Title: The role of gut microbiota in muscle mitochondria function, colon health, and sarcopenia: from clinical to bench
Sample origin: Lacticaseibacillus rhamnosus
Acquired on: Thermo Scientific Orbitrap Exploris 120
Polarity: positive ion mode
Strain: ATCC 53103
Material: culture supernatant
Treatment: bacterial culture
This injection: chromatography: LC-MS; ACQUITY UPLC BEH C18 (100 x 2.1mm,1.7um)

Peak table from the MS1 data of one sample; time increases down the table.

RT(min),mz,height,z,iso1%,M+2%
4.32,983.4,6.3e5,1,57,-
4.32,1096.5,5.8e5,-,-,-
4.32,83.5,5.3e5,-,-,-
4.33,462.2,5.7e6,1,22,4
4.33,851.9,4.4e6,1,35,20
4.33,272.2,4.1e6,-,-,-
4.33,852.4,3.1e6,-,-,-
4.33,620.3,1.8e6,1,20,-
4.33,397.7,1.6e6,-,-,-
4.33,854.4,1.2e6,-,-,-
4.33,794.3,1.2e6,1,45,-
4.33,854.9,1.1e6,-,-,-
4.33,957.0,1.0e6,-,-,-
4.33,736.3,9.1e5,-,-,-
4.33,616.3,8.2e5,-,-,-
4.33,956.5,7.3e5,1,79,-
4.33,541.8,6.8e5,-,-,-
4.33,663.8,6.5e5,-,-,-
4.33,398.2,6.4e5,-,-,-
4.33,793.4,5.9e5,-,-,-
4.33,792.9,5.4e5,-,-,-
4.33,376.2,5.3e5,-,-,-
4.33,655.8,4.9e5,-,-,-
4.34,782.4,6.3e6,1,20,-
4.34,380.2,4.2e6,1,19,-
4.34,544.3,4.0e6,-,-,-
4.34,289.1,3.5e6,-,-,-
4.34,851.4,2.7e6,-,-,-
4.34,843.4,1.8e6,1,35,-
4.34,842.9,1.4e6,1,83,-
4.34,663.3,1.2e6,-,-,-
4.34,620.8,1.2e6,-,-,-
4.34,438.2,7.7e5,-,-,-
4.36,524.8,5.9e6,1,19,-
4.36,407.0,5.7e6,-,-,-
4.36,525.3,3.2e6,-,-,-
4.36,299.7,2.9e6,-,-,-
4.36,932.5,2.1e6,1,56,-
4.36,256.0,1.8e6,-,-,-
4.36,813.4,1.5e6,1,52,-
4.36,530.3,1.4e6,1,29,-
4.36,394.2,1.1e6,-,-,-
4.36,374.2,1.0e6,-,-,-
4.36,473.7,8.8e5,-,-,-
4.36,872.4,8.6e5,1,47,-
4.36,748.4,8.2e5,1,45,-
4.36,985.0,7.7e5,1,79,-
4.36,483.2,7.6e5,-,-,-
4.36,409.0,6.9e5,-,-,-
4.36,516.3,6.7e5,-,-,-
4.36,475.2,6.7e5,-,-,-
4.36,455.7,6.5e5,-,-,-
4.36,317.1,6.3e5,-,-,-
4.36,587.3,5.5e5,-,-,-
4.36,165.1,5.3e5,-,-,-
4.37,234.1,5.1e6,-,-,-
4.37,456.2,4.2e6,1,14,13
4.37,276.1,4.0e6,-,-,-
4.37,280.1,3.5e6,1,14,-
4.37,275.0,2.9e6,-,-,-
4.37,243.1,2.7e6,-,-,-
4.37,252.1,2.6e6,-,-,-
4.37,220.1,2.3e6,1,11,-
4.37,456.7,2.0e6,1,38,-
4.37,262.1,1.8e6,-,-,-
4.37,473.2,1.6e6,1,44,-
4.37,513.3,1.4e6,-,-,-
4.37,505.0,1.1e6,1,29,-
4.37,488.7,1.1e6,-,-,-
4.37,148.1,1.0e6,-,-,-
4.37,274.0,1.0e6,-,-,-
4.37,466.7,9.9e5,-,-,-
4.37,192.1,9.7e5,-,-,-
4.37,985.5,9.4e5,1,35,-
4.37,237.6,7.8e5,-,-,-
4.37,513.8,7.5e5,-,-,-
4.37,489.2,7.3e5,-,-,-
4.37,354.0,6.1e5,-,-,-
4.37,511.2,5.7e5,-,-,-
4.37,385.6,5.6e5,-,-,-
4.38,259.1,7.3e6,1,13,-
4.38,247.1,3.2e6,-,-,-
4.38,638.3,3.2e6,-,-,-
4.38,328.1,2.9e6,-,-,-
4.38,282.1,2.0e6,1,13,20
4.38,235.1,1.8e6,-,-,-
4.38,268.1,1.2e6,-,-,-
4.38,178.1,1.1e6,-,-,-
4.38,411.0,1.1e6,-,-,-
4.38,994.4,1.0e6,-,-,-
4.38,263.1,8.7e5,-,-,-
4.38,250.1,8.7e5,-,-,-
4.38,264.1,8.6e5,-,-,-
4.38,331.0,7.5e5,-,-,-
4.38,589.8,7.0e5,-,-,-
4.38,210.1,6.4e5,-,-,-
4.38,439.2,5.9e5,-,-,-
4.38,238.1,5.3e5,-,-,-
4.38,296.1,5.0e5,-,-,-
4.39,361.2,6.7e6,1,12,11
4.39,629.3,2.2e6,-,-,-
4.39,638.8,1.9e6,-,-,-
4.39,320.1,1.6e6,-,-,-
4.39,589.3,1.2e6,-,-,-
4.39,414.9,9.2e5,-,-,-
4.39,682.8,8.7e5,-,-,-
4.39,752.9,8.5e5,-,-,-
4.39,357.9,5.9e5,-,-,-
4.39,678.8,5.2e5,-,-,-
4.40,954.4,5.8e6,1,46,12
4.40,385.2,5.5e6,-,-,-
4.40,769.4,3.1e6,1,46,-
4.40,204.1,2.8e6,1,9,-
4.40,319.2,2.7e6,-,-,-
4.40,385.7,1.8e6,-,-,-
4.40,538.3,1.7e6,-,-,-
4.40,629.8,1.5e6,-,-,-
4.40,219.1,1.4e6,-,-,-
4.40,789.3,1.1e6,1,48,-
4.40,347.2,1.0e6,-,-,-
4.40,678.3,8.6e5,-,-,-
4.40,538.8,8.3e5,-,-,-
4.40,477.7,8.0e5,-,-,-
4.40,931.9,7.5e5,-,-,-
4.40,602.8,7.5e5,-,-,-
4.40,868.4,6.5e5,-,-,-
4.40,1014.5,6.5e5,1,52,-
4.40,301.1,6.2e5,-,-,-
4.40,1006.5,4.8e5,-,-,-
4.41,342.2,5.3e6,-,-,-
4.41,432.7,3.0e6,-,-,-
4.41,293.1,1.9e6,-,-,-
4.41,295.2,1.8e6,-,-,-
4.41,404.2,1.7e6,-,-,-
4.41,359.2,1.4e6,1,19,-
4.41,710.9,1.0e6,1,34,-
4.41,358.7,9.3e5,1,38,-
4.41,932.9,8.4e5,-,-,-
4.41,867.9,8.4e5,1,43,-
4.41,711.4,8.2e5,-,-,-
4.41,753.8,6.9e5,1,36,-
4.41,754.3,5.6e5,1,44,-
4.41,794.8,5.5e5,-,-,-
4.41,718.3,5.3e5,-,-,-
4.41,504.3,4.8e5,-,-,-
4.42,478.3,3.7e6,1,12,-
4.42,682.4,2.0e6,-,-,-
4.42,448.2,1.6e6,1,23,-
4.42,478.8,1.6e6,-,-,-
4.42,635.8,1.2e6,-,-,-
4.42,545.3,9.0e5,1,26,-
4.42,674.8,7.7e5,-,-,-
4.42,636.3,7.0e5,1,46,-
4.42,545.8,5.9e5,-,-,-
4.43,349.1,2.1e6,-,-,-
4.43,662.3,1.8e6,-,-,-
4.43,329.2,1.6e6,1,14,-
4.43,440.2,1.2e6,-,-,-
4.43,410.2,1.0e6,1,22,-
4.43,508.3,1.0e6,-,-,-
4.43,797.3,7.5e5,1,30,-
4.43,701.3,7.0e5,-,-,-
4.43,701.8,5.8e5,-,-,-
4.43,306.1,5.6e5,-,-,-
4.43,440.7,5.4e5,-,-,-
4.43,761.3,5.3e5,1,52,-
4.43,674.3,4.8e5,-,-,-
4.44,790.9,3.4e6,1,37,-
4.44,791.4,2.8e6,1,18,-
4.44,732.8,2.1e6,1,38,-
4.44,663.3,1.6e6,1,27,-
4.44,733.3,1.5e6,-,-,-
4.44,333.2,1.1e6,-,-,-
4.44,657.8,1.0e6,-,-,-
4.44,534.8,9.5e5,-,-,-
4.44,595.3,8.8e5,-,-,-
4.44,796.8,7.8e5,-,-,-
4.44,419.2,7.5e5,-,-,-
4.44,767.9,7.4e5,-,-,-
4.44,658.3,7.3e5,-,-,-
4.44,741.3,7.1e5,-,-,-
4.44,562.8,7.1e5,1,39,-
4.44,508.8,6.8e5,-,-,-
4.44,480.8,5.8e5,-,-,-
4.44,471.7,5.5e5,-,-,-
4.44,719.8,5.5e5,-,-,-
4.44,437.7,5.3e5,-,-,-
4.46,639.8,7.0e6,1,10,-
4.46,249.1,2.8e6,-,-,-
4.46,355.2,2.0e6,-,-,-
4.46,534.3,1.9e6,1,29,-
4.46,666.8,1.7e6,1,33,-
4.46,471.2,1.5e6,-,-,-
4.46,662.8,1.5e6,-,-,-
4.46,667.3,1.4e6,1,17,-
4.46,702.3,1.3e6,1,35,-
4.46,596.8,1.3e6,1,16,-
4.46,335.1,1.1e6,-,-,-
4.46,689.3,1.0e6,-,-,-
4.46,594.3,9.1e5,-,-,-
